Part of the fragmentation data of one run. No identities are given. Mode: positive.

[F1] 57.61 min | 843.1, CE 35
LARGE (over 30%): 550.4	657.3	684.6	713.5	769.3	792.5	796.9	800.9	810.9	825.3	826.2
MEDIUM (10 to 30%): 438.5	734.4	806.1	824.5	828.3

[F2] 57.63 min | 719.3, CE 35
LARGE (over 30%): 687.1
MEDIUM (10 to 30%): 596.3
SMALL (up to 10%): 373.1	460.1	551.2	564.1	601.3	674.3	675.1	700.1	701.2

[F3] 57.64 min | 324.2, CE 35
LARGE (over 30%): 268.1
SMALL (up to 10%): 212.1

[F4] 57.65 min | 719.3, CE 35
LARGE (over 30%): 687.2	688.2
MEDIUM (10 to 30%): 596.1
SMALL (up to 10%): 460.3	461.2	565.0	597.2	602.4	643.2	644.2	676.3	701.2	702.3

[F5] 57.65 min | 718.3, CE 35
LARGE (over 30%): 673.3	674.3	699.3	700.3
MEDIUM (10 to 30%): 550.3	551.3	685.5	686.4
SMALL (up to 10%): 374.2	377.3	387.2	460.2	595.2	596.1	641.8	682.3	688.0	701.4

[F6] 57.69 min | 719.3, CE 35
LARGE (over 30%): 687.3
MEDIUM (10 to 30%): 596.1
SMALL (up to 10%): 373.2	399.1	460.3	551.1	552.1	564.1	643.2	675.2	686.6	700.2	701.1

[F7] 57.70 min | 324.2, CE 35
LARGE (over 30%): 268.1
SMALL (up to 10%): 212.1

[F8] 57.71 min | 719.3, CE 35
LARGE (over 30%): 687.2	688.2
MEDIUM (10 to 30%): 596.3	597.3
SMALL (up to 10%): 367.3	373.1	374.3	434.2	460.2	492.4	564.2	565.1	643.1	644.2	670.1	675.2	701.4	702.1

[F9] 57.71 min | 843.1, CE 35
LARGE (over 30%): 340.2	451.9	629.7	649.3	746.8	780.3	782.6	786.4	807.3	824.1	825.0	830.0
MEDIUM (10 to 30%): 339.2	470.9	597.3	784.2	793.9	798.4

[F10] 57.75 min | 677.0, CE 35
LARGE (over 30%): 430.1	596.0	640.0	644.9	658.0	659.4
MEDIUM (10 to 30%): 251.1	371.3	379.2	452.5	489.2	520.1	538.2	578.4	581.4	627.6
SMALL (up to 10%): 630.7	646.0

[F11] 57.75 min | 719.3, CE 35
LARGE (over 30%): 687.2	688.3
MEDIUM (10 to 30%): 596.2	597.1
SMALL (up to 10%): 374.2	433.1	460.3	669.7	670.5	673.8	701.2	702.4	709.8

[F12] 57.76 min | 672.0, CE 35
LARGE (over 30%): 385.2	550.2	653.4
MEDIUM (10 to 30%): 432.1	551.4	627.4	654.6
SMALL (up to 10%): 245.3	281.2	287.1	289.5	327.4	613.5	622.4	625.2	628.6	633.2	644.2

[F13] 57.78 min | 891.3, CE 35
LARGE (over 30%): 841.3	859.2	873.3
MEDIUM (10 to 30%): 855.3	872.4
SMALL (up to 10%): 303.3	630.2	729.2	741.0	758.6	779.2	787.3	815.3	817.8	836.8	854.3	876.9	888.7

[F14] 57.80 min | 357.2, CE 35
LARGE (over 30%): 339.3
MEDIUM (10 to 30%): 321.2
SMALL (up to 10%): 245.2	315.7	338.7

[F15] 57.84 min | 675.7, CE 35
LARGE (over 30%): 492.3	533.5	559.2	577.4	587.5	604.2	627.1	639.5	640.5	643.0	645.1	646.1	657.1	657.7
MEDIUM (10 to 30%): 359.3	503.0	611.3	628.6

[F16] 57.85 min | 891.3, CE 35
LARGE (over 30%): 854.9	859.4	873.1
MEDIUM (10 to 30%): 307.5	385.2	797.4	804.9	823.0	837.3	841.1
SMALL (up to 10%): 425.4	555.1	556.1	717.9	779.3	815.5	862.2	891.2

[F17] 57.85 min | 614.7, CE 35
LARGE (over 30%): 282.4	357.4	435.2	461.2	466.3	488.5	516.3	544.4	568.1	583.1	596.4	597.1	600.3	605.6
MEDIUM (10 to 30%): 525.5	534.4	573.6	588.0

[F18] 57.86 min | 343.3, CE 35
LARGE (over 30%): 325.2
SMALL (up to 10%): 302.1	307.2	308.5

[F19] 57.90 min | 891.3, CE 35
LARGE (over 30%): 841.4	855.2	859.4	873.1
MEDIUM (10 to 30%): 593.4	729.5	845.2	846.8
SMALL (up to 10%): 467.6	490.3	493.1	586.0	682.3	731.4	750.9	755.2	797.8	815.7

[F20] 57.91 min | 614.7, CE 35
LARGE (over 30%): 309.0	321.1	482.0	491.2	511.2	525.0	527.2	529.5	550.9	555.6	561.2	569.2	577.4	579.3	583.8	594.6	595.5	596.4

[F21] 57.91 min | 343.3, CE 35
LARGE (over 30%): 325.2
SMALL (up to 10%): 302.0	307.2

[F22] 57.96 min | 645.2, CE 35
LARGE (over 30%): 601.3	627.2
MEDIUM (10 to 30%): 478.3	504.2
SMALL (up to 10%): 522.1

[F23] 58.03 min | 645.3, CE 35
LARGE (over 30%): 601.3	627.3
MEDIUM (10 to 30%): 478.3
SMALL (up to 10%): 313.1	504.3	583.1	609.2

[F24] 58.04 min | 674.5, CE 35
LARGE (over 30%): 550.6	551.4	656.3	657.4
MEDIUM (10 to 30%): 284.9	302.1	385.3	458.3	526.3	615.7	629.8	631.2	637.6
SMALL (up to 10%): 256.9	300.4	401.5	552.3	625.1

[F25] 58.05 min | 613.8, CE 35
LARGE (over 30%): 301.2	515.3	595.3	596.1
MEDIUM (10 to 30%): 340.9	355.1	375.4	449.4	500.5	525.3	526.8	528.7	553.9	567.3	569.4	576.7	582.3	597.3

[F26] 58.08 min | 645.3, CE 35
LARGE (over 30%): 601.2	627.2
MEDIUM (10 to 30%): 478.2
SMALL (up to 10%): 313.2	490.4	504.1	522.3	609.3

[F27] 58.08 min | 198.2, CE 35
LARGE (over 30%): 68.9	80.8	82.8	92.8	94.9	97.0	100.0	107.0	111.0	114.0	120.9	180.0
MEDIUM (10 to 30%): 71.9	78.9	125.0	128.1	135.0	152.0

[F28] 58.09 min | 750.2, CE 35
LARGE (over 30%): 399.3	586.2	588.5	614.5	644.8	673.5	688.3	695.9	709.7	713.3	717.3	732.0	734.5
MEDIUM (10 to 30%): 540.0	560.3	657.4	680.0	722.4

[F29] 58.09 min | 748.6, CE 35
LARGE (over 30%): 609.3	730.1
MEDIUM (10 to 30%): 698.2	716.4
SMALL (up to 10%): 537.2	563.1	593.1	607.3	608.4	625.0	641.8	656.5	670.9	672.2	685.2	686.2	704.4	717.8

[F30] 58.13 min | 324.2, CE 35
LARGE (over 30%): 268.1
SMALL (up to 10%): 212.1

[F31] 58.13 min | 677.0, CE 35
LARGE (over 30%): 658.6
MEDIUM (10 to 30%): 346.6	351.6	380.3	392.3	422.2	435.0	552.1	553.2	641.3	648.5	659.4
SMALL (up to 10%): 332.3	433.2	554.2	581.4	613.5	629.5

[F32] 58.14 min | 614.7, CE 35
LARGE (over 30%): 313.2	497.3	568.1	595.7	596.5	605.2
MEDIUM (10 to 30%): 267.2	349.2	371.2	388.1	393.2	405.2	452.8	470.1	529.0	553.3	578.4	582.0

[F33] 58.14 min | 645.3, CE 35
LARGE (over 30%): 601.2	627.1
MEDIUM (10 to 30%): 478.2
SMALL (up to 10%): 341.1	504.2	524.1	548.5	609.2

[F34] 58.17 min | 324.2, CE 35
LARGE (over 30%): 268.2
SMALL (up to 10%): 212.1

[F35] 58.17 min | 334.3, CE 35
LARGE (over 30%): 316.2
MEDIUM (10 to 30%): 298.2
SMALL (up to 10%): 280.3

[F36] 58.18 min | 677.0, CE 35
LARGE (over 30%): 268.5	391.4	442.6	549.3	553.6	578.3	600.4	632.4	633.6	645.4	658.0	659.2
MEDIUM (10 to 30%): 241.2	316.2	357.3	418.2	605.0	667.6

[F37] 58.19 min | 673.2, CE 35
LARGE (over 30%): 550.2
MEDIUM (10 to 30%): 655.1
SMALL (up to 10%): 385.2	489.2	502.6	506.2	507.4	513.3	521.1	525.5	551.2	569.2	627.5	628.3	629.2	637.1	657.0	673.0

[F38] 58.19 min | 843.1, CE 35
LARGE (over 30%): 753.1	824.4	825.2
MEDIUM (10 to 30%): 448.3	514.9	695.3	726.4	741.8	759.4	806.3	811.5	822.1	834.3
SMALL (up to 10%): 639.3	666.3	683.4

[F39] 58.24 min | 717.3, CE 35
LARGE (over 30%): 673.2	699.2
MEDIUM (10 to 30%): 550.3
SMALL (up to 10%): 299.1	385.2	576.3	587.3	594.1	629.3	631.1	655.3	697.1

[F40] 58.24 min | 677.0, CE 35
LARGE (over 30%): 614.4	630.7	646.9	658.0	659.1
MEDIUM (10 to 30%): 281.0	363.1	410.7	535.5	546.5	552.4	554.2	561.8	574.7	596.7	616.0	633.5	667.5

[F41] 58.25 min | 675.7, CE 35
LARGE (over 30%): 552.3	643.5	657.3
MEDIUM (10 to 30%): 303.3	350.8	437.2	468.5	502.1	551.2	559.2	577.2	624.2	629.0	630.0	631.3	646.7	651.4	658.2

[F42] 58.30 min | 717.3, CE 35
LARGE (over 30%): 550.2	673.2	699.4
MEDIUM (10 to 30%): 698.7
SMALL (up to 10%): 299.2	385.2	576.1	594.1	613.2	629.4	655.3	681.1

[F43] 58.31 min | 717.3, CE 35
LARGE (over 30%): 551.2	673.2	674.3	699.3	700.3
MEDIUM (10 to 30%): 550.2
SMALL (up to 10%): 299.2	385.5	386.2	594.1	595.1	620.5	631.1	637.5	656.1	682.2

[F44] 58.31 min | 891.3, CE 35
LARGE (over 30%): 831.4	837.2	841.3	855.0	859.4	873.4
MEDIUM (10 to 30%): 588.9	609.6	665.2	683.1	717.6	730.5	731.5	774.6	781.4	844.5	856.2	872.3

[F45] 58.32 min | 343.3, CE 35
LARGE (over 30%): 325.3
SMALL (up to 10%): 307.2

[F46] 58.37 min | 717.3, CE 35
LARGE (over 30%): 550.2	673.3	699.1
SMALL (up to 10%): 576.2	594.1	613.4	629.3	655.2

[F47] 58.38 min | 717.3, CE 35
LARGE (over 30%): 673.3	674.2	699.1	700.2
MEDIUM (10 to 30%): 550.2	551.2
SMALL (up to 10%): 385.2	387.1	576.6	577.3	595.1	604.6	613.0	629.8	655.9	682.3

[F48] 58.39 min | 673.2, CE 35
LARGE (over 30%): 550.2
MEDIUM (10 to 30%): 425.1	551.3
SMALL (up to 10%): 289.3	312.9	385.3	401.3	407.1	433.4	552.2	576.1	587.4	602.4	610.7	629.3	636.5	641.4	655.5

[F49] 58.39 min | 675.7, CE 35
LARGE (over 30%): 552.2	657.2	658.3
MEDIUM (10 to 30%): 262.2	329.4	351.3	382.8	427.5	502.9	513.1	522.6	545.5	551.3	575.1	576.5	577.8	645.4	654.8

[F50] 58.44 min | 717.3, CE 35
LARGE (over 30%): 673.2	674.2	699.2	700.2
MEDIUM (10 to 30%): 550.1	551.2
SMALL (up to 10%): 299.2	536.6	576.3	577.1	594.1	595.1	629.2	630.4	655.2	656.4	685.7

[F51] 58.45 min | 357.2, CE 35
LARGE (over 30%): 339.2
SMALL (up to 10%): 245.2	315.8	321.1	340.1

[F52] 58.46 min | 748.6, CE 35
LARGE (over 30%): 299.3	342.2	382.6	523.2	553.3	578.2	591.0	704.4	709.0	712.5	719.0	730.2
MEDIUM (10 to 30%): 250.2	375.4	580.5	582.6	594.1	716.3

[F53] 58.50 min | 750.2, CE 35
LARGE (over 30%): 363.0	383.2	490.3	521.9	543.2	568.6	591.4	621.8	630.3	632.3	634.5	652.6	669.6	689.3	696.8	714.0	721.9
MEDIUM (10 to 30%): 289.2

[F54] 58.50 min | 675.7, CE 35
LARGE (over 30%): 427.3	551.4	552.3	553.2	629.9	634.4	657.3
MEDIUM (10 to 30%): 355.4	437.3	486.0	514.2	534.2	550.5	586.4	588.8	637.1	640.1	658.5

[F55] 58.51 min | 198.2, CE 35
LARGE (over 30%): 68.9	78.9	81.0	82.9	92.9	94.9	96.9	99.9	107.0	111.0	114.0	121.0	180.0
MEDIUM (10 to 30%): 72.0	125.0	128.0	134.9	152.0

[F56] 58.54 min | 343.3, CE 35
LARGE (over 30%): 325.2
SMALL (up to 10%): 307.2	333.9

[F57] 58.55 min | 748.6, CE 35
LARGE (over 30%): 667.2	683.7	704.2	712.3	730.2	735.3
MEDIUM (10 to 30%): 488.6	525.5	612.6	639.8	650.4	651.4	652.1	669.7	674.1	716.1	716.8	731.1

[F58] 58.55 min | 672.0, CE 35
LARGE (over 30%): 550.2
MEDIUM (10 to 30%): 385.1	544.9	548.6	551.3	627.6	657.2
SMALL (up to 10%): 273.0	359.2	401.9	500.3	506.2	568.0	621.5	628.7	635.7	649.8	653.9

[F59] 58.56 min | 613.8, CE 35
LARGE (over 30%): 355.0	356.0	391.6	443.2	451.3	459.3	515.4	555.3	569.4	577.1	578.0	581.4	582.1	595.3
MEDIUM (10 to 30%): 449.6	512.1	513.9	593.0

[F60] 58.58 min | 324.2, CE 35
LARGE (over 30%): 268.1
MEDIUM (10 to 30%): 278.0
SMALL (up to 10%): 212.1	305.9

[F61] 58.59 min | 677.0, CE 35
LARGE (over 30%): 658.6
MEDIUM (10 to 30%): 351.9	517.3	553.6	577.9	578.9	583.1	622.1	627.5	628.6	633.3	635.9
SMALL (up to 10%): 280.3	358.4	438.5	487.1	530.2	614.5

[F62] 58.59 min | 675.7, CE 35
LARGE (over 30%): 657.1	658.5
MEDIUM (10 to 30%): 251.1	389.7	495.7	551.2	552.4	553.3	575.1	577.4	587.1	626.4	638.4
SMALL (up to 10%): 303.4	514.2	539.9	578.6	582.0

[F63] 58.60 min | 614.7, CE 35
LARGE (over 30%): 538.4	596.2	597.3
MEDIUM (10 to 30%): 347.3	373.0	378.1	491.5	554.3	568.8	569.4	570.1	580.0	587.1	605.0
SMALL (up to 10%): 478.1	480.2	543.5	557.1

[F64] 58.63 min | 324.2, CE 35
LARGE (over 30%): 268.1
MEDIUM (10 to 30%): 278.0
SMALL (up to 10%): 212.0	306.0

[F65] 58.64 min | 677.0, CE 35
LARGE (over 30%): 658.4
MEDIUM (10 to 30%): 359.1	399.0	502.9	509.5	535.7	578.4	603.2	613.2	614.3	618.3	621.7	640.1	641.1	645.2	647.5	648.1	659.2

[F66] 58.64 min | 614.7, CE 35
LARGE (over 30%): 387.2	405.4	516.3	524.2	550.5	554.6	567.5	570.4	571.4	575.9	578.8	579.4	593.2	596.3	597.3	602.4
MEDIUM (10 to 30%): 553.8	585.3

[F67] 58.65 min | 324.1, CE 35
LARGE (over 30%): 268.1
MEDIUM (10 to 30%): 278.0
SMALL (up to 10%): 212.0	305.8

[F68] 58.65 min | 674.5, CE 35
LARGE (over 30%): 551.4
MEDIUM (10 to 30%): 550.5
SMALL (up to 10%): 290.2	299.2	300.4	385.0	423.2	507.2	543.1	553.3	560.1	564.3	588.3	630.4	637.8	646.9	656.6	665.3

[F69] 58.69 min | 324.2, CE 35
LARGE (over 30%): 268.1
MEDIUM (10 to 30%): 278.0
SMALL (up to 10%): 212.1	305.8

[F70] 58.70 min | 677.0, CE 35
LARGE (over 30%): 535.4	553.6	640.3	641.3	658.2	659.2
MEDIUM (10 to 30%): 433.5	514.0	517.5	524.2	577.3	579.2	600.3	601.3	622.3	630.5	632.7	639.0

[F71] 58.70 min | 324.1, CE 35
LARGE (over 30%): 268.1
MEDIUM (10 to 30%): 278.0
SMALL (up to 10%): 212.0	305.3	305.9

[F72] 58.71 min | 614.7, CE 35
LARGE (over 30%): 369.7	387.5	404.2	419.4	424.1	456.3	516.3	538.8	543.2	550.6	551.3	557.9	570.2	573.2	586.4	596.1	596.9	603.4

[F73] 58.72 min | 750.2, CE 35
LARGE (over 30%): 311.2	415.3	448.0	616.5	629.3	665.8	676.5	706.1	718.2	718.9	731.5
MEDIUM (10 to 30%): 369.4	570.3	606.4	614.1	652.6	667.7	687.4

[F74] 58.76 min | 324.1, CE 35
LARGE (over 30%): 268.1
MEDIUM (10 to 30%): 278.0
SMALL (up to 10%): 212.1	305.8

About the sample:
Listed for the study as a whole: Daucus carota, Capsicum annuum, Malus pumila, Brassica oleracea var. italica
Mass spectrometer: LTQ-FT (Thermo Fisher Scientific)
Sample: isolate: KDRI2022_SE62_KP005; tissue: shoot; organism: Brassica rapa var. pekinensis
Study: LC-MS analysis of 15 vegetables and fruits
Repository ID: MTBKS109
